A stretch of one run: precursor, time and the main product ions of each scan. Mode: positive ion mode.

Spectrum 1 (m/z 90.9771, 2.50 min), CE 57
[66.3376, 100%]

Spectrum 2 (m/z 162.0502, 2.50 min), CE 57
[62.0304, 1%],
[162.0503, 100%]

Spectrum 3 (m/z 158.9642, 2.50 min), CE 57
[72.0814, 3%],
[90.9771, 100%],
[96.0530, 2%]

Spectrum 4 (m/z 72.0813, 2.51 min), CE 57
[53.0391, 5%],
[55.0548, 100%],
[56.0501, 11%],
[57.0579, 45%],
[72.0813, 64%]

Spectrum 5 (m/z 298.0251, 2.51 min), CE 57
[162.0502, 100%]

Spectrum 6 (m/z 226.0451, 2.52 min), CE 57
[110.0711, 1%],
[117.9881, 1%],
[226.0452, 100%]

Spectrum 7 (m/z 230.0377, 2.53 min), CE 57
[70.0656, 2%],
[162.0502, 100%],
[184.1086, 3%]

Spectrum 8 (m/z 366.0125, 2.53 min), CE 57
[162.0502, 100%],
[230.0370, 5%],
[298.0246, 14%]

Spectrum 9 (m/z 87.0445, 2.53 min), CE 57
[69.0340, 1%],
[69.0534, 1%],
[70.0374, 12%],
[70.0737, 1%],
[87.0445, 100%]

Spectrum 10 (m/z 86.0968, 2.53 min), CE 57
[58.0658, 2%],
[68.0500, 5%],
[69.0340, 100%],
[69.0705, 4%],
[86.0969, 9%]

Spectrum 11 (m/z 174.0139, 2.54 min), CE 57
[70.0656, 11%],
[79.0284, 3%],
[114.0554, 7%],
[156.1023, 4%],
[174.0139, 100%]

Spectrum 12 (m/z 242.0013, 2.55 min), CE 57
[90.9772, 2%],
[174.0139, 100%],
[174.0498, 7%],
[195.9967, 2%],
[242.0021, 2%]

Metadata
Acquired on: Thermo Q Exactive HF hybrid Orbitrap
Run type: medium control
Medium: Brain Heart Infusion
Material: bacterial growth medium
Dose: 20 µM
Treatment: vehicle (DMSO)
This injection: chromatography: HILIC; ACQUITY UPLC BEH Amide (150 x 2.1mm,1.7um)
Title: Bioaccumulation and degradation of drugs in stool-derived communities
